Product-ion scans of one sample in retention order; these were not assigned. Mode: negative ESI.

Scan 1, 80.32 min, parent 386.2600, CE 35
"m/z","RelativeIntensity"
"356.3412","100"
"324.3871","8"
"368.3088","4"

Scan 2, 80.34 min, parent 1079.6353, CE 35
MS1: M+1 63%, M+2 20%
"m/z","RelativeIntensity"
"1037.7657","100"
"985.6421","84"
"911.4640","71"
"1063.6433","62"
"1051.4194","51"
"822.4908","35"
"797.6559","24"
"564.4064","22"
"993.5491","18"
"966.4850","18"
"1001.0710","17"
"989.5739","16"
"633.4769","12"
"1021.0240","11"
"511.5162","11"
"1019.5061","11"
"1008.2128","9"
"528.7196","7"

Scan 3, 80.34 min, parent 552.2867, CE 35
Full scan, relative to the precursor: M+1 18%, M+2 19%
"m/z","RelativeIntensity"
"502.3320","100"

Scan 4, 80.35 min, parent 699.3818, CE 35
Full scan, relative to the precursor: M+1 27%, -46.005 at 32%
"m/z","RelativeIntensity"
"653.2381","100"
"397.2715","11"

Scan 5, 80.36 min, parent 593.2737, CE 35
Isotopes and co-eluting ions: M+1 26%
"m/z","RelativeIntensity"
"315.1768","100"
"241.0092","64"
"223.0159","25"
"277.2206","23"
"333.1708","11"
"316.1615","10"
"278.2711","5"
"241.9493","4"
"503.3587","3"
"550.4229","3"

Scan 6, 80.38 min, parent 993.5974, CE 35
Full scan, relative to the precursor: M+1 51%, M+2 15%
"m/z","RelativeIntensity"
"476.3131","100"
"279.2691","9"

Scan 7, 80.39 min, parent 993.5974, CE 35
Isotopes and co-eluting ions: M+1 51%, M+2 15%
"m/z","RelativeIntensity"
"476.3374","100"
"976.7085","15"
"652.5524","4"
"477.4988","4"

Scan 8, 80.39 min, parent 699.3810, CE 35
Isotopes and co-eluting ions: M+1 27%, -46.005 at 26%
"m/z","RelativeIntensity"
"653.2800","100"
"397.2881","9"

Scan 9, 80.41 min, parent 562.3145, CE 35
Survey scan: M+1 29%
"m/z","RelativeIntensity"
"502.3715","100"
"503.3744","6"

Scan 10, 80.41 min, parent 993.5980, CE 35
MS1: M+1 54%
"m/z","RelativeIntensity"
"476.3184","100"
"279.3231","9"

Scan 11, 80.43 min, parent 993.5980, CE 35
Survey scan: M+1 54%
"m/z","RelativeIntensity"
"476.3330","100"
"279.3334","7"
"976.5720","6"

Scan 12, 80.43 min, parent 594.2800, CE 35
"m/z","RelativeIntensity"
"315.0623","100"
"241.0760","47"
"222.9888","34"
"277.2603","28"
"333.1866","13"
"316.1954","9"
"278.3174","7"
"413.2498","3"

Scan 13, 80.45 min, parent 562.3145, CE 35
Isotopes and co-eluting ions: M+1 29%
"m/z","RelativeIntensity"
"502.3632","100"
"503.4009","7"

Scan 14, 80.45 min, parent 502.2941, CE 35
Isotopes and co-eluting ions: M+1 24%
"m/z","RelativeIntensity"
"277.2428","100"

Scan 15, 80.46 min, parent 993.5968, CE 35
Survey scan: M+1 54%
"m/z","RelativeIntensity"
"476.3435","100"
"279.3367","9"

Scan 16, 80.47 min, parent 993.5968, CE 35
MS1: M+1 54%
"m/z","RelativeIntensity"
"476.3060","100"
"279.2475","7"
"976.5833","6"

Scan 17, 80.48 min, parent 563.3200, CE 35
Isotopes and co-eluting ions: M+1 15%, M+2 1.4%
"m/z","RelativeIntensity"
"502.3411","100"
"503.3753","14"

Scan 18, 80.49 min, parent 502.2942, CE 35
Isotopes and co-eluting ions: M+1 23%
"m/z","RelativeIntensity"
"277.2395","100"

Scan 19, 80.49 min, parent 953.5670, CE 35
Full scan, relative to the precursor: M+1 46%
"m/z","RelativeIntensity"
"909.6630","100"
"476.3281","83"
"822.6509","38"
"931.4344","29"
"847.4824","23"
"908.4961","22"
"546.5582","18"
"797.5099","16"
"776.5457","16"
"434.3118","15"
"787.1638","15"
"525.6007","14"
"893.4907","13"
"838.6741","11"
"469.3201","10"
"834.8419","10"
"391.4546","10"
"637.5528","9"
"323.0917","9"
"905.5363","9"
"890.5884","9"
"935.4360","8"

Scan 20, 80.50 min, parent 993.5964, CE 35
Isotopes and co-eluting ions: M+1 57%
"m/z","RelativeIntensity"
"476.3269","100"
"477.3508","96"
"976.5645","13"
"279.2528","10"
"977.6227","9"
"280.2274","4"

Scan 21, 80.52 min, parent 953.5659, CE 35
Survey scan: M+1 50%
"m/z","RelativeIntensity"
"909.5460","100"
"476.2715","92"
"279.1869","80"
"935.4366","43"
"609.9987","20"
"890.9066","19"
"855.4673","18"
"757.4911","16"
"878.6862","16"
"923.1053","13"
"745.5810","10"
"525.2112","10"
"763.3173","9"
"799.9609","8"
"695.0443","8"
"905.2578","7"
"822.4327","7"
"638.3589","6"
"658.6956","6"
"729.5184","6"
"579.7526","6"
"392.2603","6"

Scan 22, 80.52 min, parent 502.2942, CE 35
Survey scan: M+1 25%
"m/z","RelativeIntensity"
"277.2255","100"

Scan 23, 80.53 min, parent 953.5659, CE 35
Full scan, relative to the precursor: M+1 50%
"m/z","RelativeIntensity"
"936.3431","100"
"910.1406","73"
"910.8981","67"
"900.4440","30"
"808.4911","25"
"881.5522","17"
"924.7277","15"
"800.4976","14"
"812.4004","12"
"766.5934","12"
"609.6117","11"
"573.2697","10"
"865.9174","7"
"761.9086","7"
"778.5435","7"
"559.7939","7"

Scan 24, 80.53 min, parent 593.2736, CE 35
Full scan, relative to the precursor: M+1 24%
"m/z","RelativeIntensity"
"315.0859","100"
"241.0966","68"
"222.9899","34"
"277.2658","32"
"333.1257","13"
"502.2577","6"
"259.1458","3"

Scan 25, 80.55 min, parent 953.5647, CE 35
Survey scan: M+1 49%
"m/z","RelativeIntensity"
"909.6295","100"
"476.3394","86"
"800.0381","35"
"595.1817","27"
"785.4016","21"
"454.2001","18"
"739.6951","18"
"894.6583","16"
"865.5971","16"
"864.3133","16"
"917.8333","12"
"579.4515","10"
"343.1328","9"
"467.7808","9"
"721.5722","9"
"807.8009","8"
"889.4239","8"
"794.7220","8"
"934.6913","7"
"837.8784","7"
"922.6191","7"
"391.3990","6"

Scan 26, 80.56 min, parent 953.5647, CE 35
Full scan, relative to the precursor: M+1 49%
"m/z","RelativeIntensity"
"476.3364","100"
"936.6121","25"
"909.4880","20"
"279.2582","18"
"910.4731","16"
"477.4232","13"
"924.6176","10"
"594.5135","8"
"906.8240","7"
"823.7741","6"
"559.5641","6"
"563.4788","5"
"804.7407","5"
"867.3123","5"
"739.0247","5"
"935.4434","4"
"657.3810","4"
"899.5731","4"
"579.5177","4"
"940.1584","4"
"734.6371","4"
"800.6234","4"

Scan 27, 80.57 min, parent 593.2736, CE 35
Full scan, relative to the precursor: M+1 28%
"m/z","RelativeIntensity"
"315.1530","100"
"240.9908","54"
"223.0616","30"
"277.2540","30"
"333.1729","9"
"259.1223","3"

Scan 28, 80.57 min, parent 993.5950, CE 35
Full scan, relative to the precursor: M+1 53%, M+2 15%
"m/z","RelativeIntensity"
"476.3320","100"
"477.3132","87"
"976.6033","11"
"279.2675","9"
"977.6888","6"
"280.2971","3"

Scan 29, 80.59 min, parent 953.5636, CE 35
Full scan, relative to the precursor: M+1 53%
"m/z","RelativeIntensity"
"476.3409","100"
"909.6358","25"
"936.5872","15"
"477.2545","15"
"910.4201","13"
"279.3157","12"
"553.7886","5"
"923.8303","5"
"864.8496","3"

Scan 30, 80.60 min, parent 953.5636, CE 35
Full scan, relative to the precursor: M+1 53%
"m/z","RelativeIntensity"
"476.3354","100"
"910.6641","62"
"911.7131","36"
"923.4255","31"
"937.6120","30"
"893.0255","22"
"867.1248","19"
"891.6472","17"
"924.5950","12"
"927.8979","10"
"809.4235","10"
"728.6397","9"
"820.3459","9"
"442.5201","9"
"775.7259","8"
"314.8955","8"
"477.5739","8"
"897.5010","7"
"389.3248","7"
"509.2908","6"
"789.5922","6"
"745.4210","5"

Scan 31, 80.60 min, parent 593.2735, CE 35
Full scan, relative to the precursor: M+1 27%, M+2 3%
"m/z","RelativeIntensity"
"315.1352","100"
"241.0486","59"
"277.2383","35"
"222.9810","30"
"333.2172","13"
"413.3704","3"

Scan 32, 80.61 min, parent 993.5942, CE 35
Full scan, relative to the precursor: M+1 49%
"m/z","RelativeIntensity"
"477.3532","100"
"476.3170","92"
"976.6382","22"
"977.7600","16"
"478.3927","14"
"279.3222","9"
"280.3066","7"
"666.6970","4"

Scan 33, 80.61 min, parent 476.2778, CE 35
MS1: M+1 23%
"m/z","RelativeIntensity"
"280.2810","100"
"279.3400","37"
"281.2885","18"

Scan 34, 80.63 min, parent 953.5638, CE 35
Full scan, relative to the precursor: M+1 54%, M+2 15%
"m/z","RelativeIntensity"
"476.4371","100"
"911.7237","72"
"910.7035","60"
"477.3796","46"
"478.2811","40"
"863.6384","40"
"568.4331","37"
"937.4026","36"
"595.5684","35"
"924.7100","24"
"816.6508","24"
"726.6153","21"
"932.9903","18"
"819.5196","15"
"614.8871","15"
"893.3210","10"
"936.6638","9"
"384.3083","9"
"891.6890","9"
"810.3747","8"
"739.8431","8"
"629.6658","6"

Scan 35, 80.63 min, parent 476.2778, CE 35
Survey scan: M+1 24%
"m/z","RelativeIntensity"
"280.3126","100"
"281.2827","15"

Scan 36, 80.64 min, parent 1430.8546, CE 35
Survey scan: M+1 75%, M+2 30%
"m/z","RelativeIntensity"
"1398.6171","100"
"599.2898","25"
"1156.5670","19"
"1182.0020","17"
"1412.7590","12"
"1386.8523","11"
"1403.3018","10"
"915.7664","6"

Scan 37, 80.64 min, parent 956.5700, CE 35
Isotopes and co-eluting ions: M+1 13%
"m/z","RelativeIntensity"
"912.6701","100"
"938.6196","90"
"478.9376","62"
"477.3947","39"
"476.5692","31"
"392.2006","28"
"880.2145","26"
"920.2476","23"
"884.0693","19"
"369.2783","18"
"526.2429","18"
"752.4465","18"
"820.8132","16"
"923.8864","16"
"780.8082","14"
"939.5712","14"
"795.7291","12"
"421.1849","12"
"794.2126","10"
"810.6934","9"
"911.8660","6"

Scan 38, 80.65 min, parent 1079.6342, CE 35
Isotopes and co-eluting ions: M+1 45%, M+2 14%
"m/z","RelativeIntensity"
"921.9835","100"
"1061.1179","93"
"932.4991","78"
"997.3828","70"
"1061.8009","67"
"1034.3037","61"
"657.3591","45"
"1043.4226","26"
"688.3269","23"

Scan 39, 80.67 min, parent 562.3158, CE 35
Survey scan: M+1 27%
"m/z","RelativeIntensity"
"502.3548","100"

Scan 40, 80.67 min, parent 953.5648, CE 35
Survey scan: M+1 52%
"m/z","RelativeIntensity"
"476.3533","100"
"910.7252","60"
"937.5234","45"
"478.4509","44"
"477.3502","41"
"911.7330","39"
"925.6843","32"
"919.4353","18"
"726.5611","16"
"715.6132","15"
"280.8026","15"
"936.5830","12"
"933.6723","12"
"781.8245","9"
"909.3814","9"
"767.5448","9"
"779.7316","9"
"867.0729","8"
"464.7730","8"
"924.6724","7"
"940.4893","6"
"667.6199","5"

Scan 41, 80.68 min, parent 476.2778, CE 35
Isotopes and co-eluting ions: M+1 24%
"m/z","RelativeIntensity"
"280.2584","100"
"279.3377","36"
"281.2911","18"

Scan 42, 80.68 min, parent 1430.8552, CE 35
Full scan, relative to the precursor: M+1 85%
"m/z","RelativeIntensity"
"1371.8220","100"
"1398.8206","11"
"1301.8057","8"
"541.3887","6"

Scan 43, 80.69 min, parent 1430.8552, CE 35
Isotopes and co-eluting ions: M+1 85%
"m/z","RelativeIntensity"
"1407.1124","100"
"831.5302","54"
"1202.7697","52"
"1220.4589","8"

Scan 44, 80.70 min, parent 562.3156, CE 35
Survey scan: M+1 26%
"m/z","RelativeIntensity"
"502.3622","100"

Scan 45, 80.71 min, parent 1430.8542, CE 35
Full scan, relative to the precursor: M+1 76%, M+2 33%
"m/z","RelativeIntensity"
"1411.4633","100"
"1210.7878","88"

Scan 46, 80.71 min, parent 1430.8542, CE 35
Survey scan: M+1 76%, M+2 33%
"m/z","RelativeIntensity"
"1413.6674","100"
"795.5167","8"

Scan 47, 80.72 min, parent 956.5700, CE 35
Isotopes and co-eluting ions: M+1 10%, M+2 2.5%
"m/z","RelativeIntensity"
"476.3558","100"
"911.6867","66"
"477.6901","39"
"803.0528","35"
"479.5411","32"
"937.8056","25"
"912.6727","22"
"466.4146","22"
"938.7031","21"
"478.3957","11"

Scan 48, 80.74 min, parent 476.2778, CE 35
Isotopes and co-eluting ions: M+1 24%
"m/z","RelativeIntensity"
"279.2602","100"

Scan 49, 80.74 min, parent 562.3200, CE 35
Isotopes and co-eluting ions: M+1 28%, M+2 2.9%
"m/z","RelativeIntensity"
"502.3243","100"

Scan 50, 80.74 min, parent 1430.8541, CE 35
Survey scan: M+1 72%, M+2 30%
"m/z","RelativeIntensity"
"1316.1382","100"
"1409.5637","47"
"984.9338","23"
"1213.7701","19"
"1060.0667","11"

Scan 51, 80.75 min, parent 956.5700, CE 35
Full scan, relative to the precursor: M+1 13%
"m/z","RelativeIntensity"
"912.7010","100"
"938.6880","44"
"498.5319","35"
"794.4580","35"
"476.9831","29"
"793.7495","26"
"795.4399","24"
"937.4851","20"
"786.8724","17"
"407.0433","17"
"864.7658","16"
"568.5674","15"
"811.5236","14"
"665.3397","12"
"686.3395","10"
"530.5231","9"
"860.6299","9"
"818.4807","7"
"477.6766","7"
"868.5917","5"

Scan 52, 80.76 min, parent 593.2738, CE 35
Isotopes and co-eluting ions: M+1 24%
"m/z","RelativeIntensity"
"315.1172","100"
"241.0038","54"
"223.0551","30"
"277.2132","28"
"333.1712","13"
"316.1535","9"
"278.3259","3"

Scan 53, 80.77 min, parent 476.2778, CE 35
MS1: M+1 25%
"m/z","RelativeIntensity"
"279.2609","100"

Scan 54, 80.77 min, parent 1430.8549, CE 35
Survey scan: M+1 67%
"m/z","RelativeIntensity"
"1069.6847","100"
"1410.1737","82"
"1347.6593","54"

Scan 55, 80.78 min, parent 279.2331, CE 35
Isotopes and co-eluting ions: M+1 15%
"m/z","RelativeIntensity"
"261.2515","100"
"259.2223","7"

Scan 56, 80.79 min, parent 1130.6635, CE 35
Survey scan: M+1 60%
"m/z","RelativeIntensity"
"1086.5940","100"
"1112.0151","42"
"1097.2605","41"
"832.5334","35"
"998.3622","33"
"862.5223","33"
"609.1335","29"
"692.6003","24"
"1099.8755","20"
"398.3990","19"
"1028.6506","19"
"576.6139","17"
"960.2845","17"
"991.0364","16"
"1068.6798","15"
"1033.7689","14"
"830.1746","13"
"827.8932","10"
"1045.7412","8"

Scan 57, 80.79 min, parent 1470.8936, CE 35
"m/z","RelativeIntensity"
"1348.6488","100"
"1409.6581","94"
"467.0618","59"
"1347.7896","46"
"730.2332","43"
"1017.5569","39"
"1390.7065","31"
"1305.5959","27"
"1408.8124","24"
"919.4094","24"
"1085.4519","18"
"1190.7528","14"
"729.5950","13"
"1347.0195","11"
"1138.4915","10"
"1024.6688","9"
"712.2697","8"
"1440.7355","7"

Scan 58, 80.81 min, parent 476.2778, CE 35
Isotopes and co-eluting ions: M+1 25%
"m/z","RelativeIntensity"
"279.2733","100"

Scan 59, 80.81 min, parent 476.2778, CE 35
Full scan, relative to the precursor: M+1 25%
"m/z","RelativeIntensity"
"279.3093","100"
"280.2699","28"

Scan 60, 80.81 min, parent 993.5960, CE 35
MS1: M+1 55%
"m/z","RelativeIntensity"
"476.4525","100"
"975.1436","10"
"949.1484","7"
"544.5603","5"
"579.6798","5"
"949.8685","3"
"974.0217","3"
"794.0886","3"
"814.2240","3"

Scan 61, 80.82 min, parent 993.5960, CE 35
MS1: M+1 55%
"m/z","RelativeIntensity"
"476.4334","100"
"477.4519","29"
"976.6017","20"
"279.3147","9"
"280.1520","9"
"832.3765","6"
"751.7191","4"
"601.5841","4"
"950.4100","4"
"939.7355","3"

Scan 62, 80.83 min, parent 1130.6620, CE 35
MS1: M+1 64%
"m/z","RelativeIntensity"
"476.6668","100"
"755.5594","88"
"1111.5573","76"
"1008.5662","72"
"747.2895","67"
"1085.9829","49"
"968.3083","33"
"1005.4919","32"
"821.7957","29"
"940.5750","27"
"486.4960","25"
"507.3896","24"
"1086.7830","20"
"583.1713","19"
"757.4478","14"
"1112.8510","12"
"943.4692","11"

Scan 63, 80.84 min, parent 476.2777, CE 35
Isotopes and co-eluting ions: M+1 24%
"m/z","RelativeIntensity"
"279.2942","100"
"280.2722","21"

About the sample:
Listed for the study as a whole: food metagenome, blank sample
Instrument: LTQ-FT (Thermo Fisher Scientific)
Sample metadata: organism: food metagenome; food: Natto
Title: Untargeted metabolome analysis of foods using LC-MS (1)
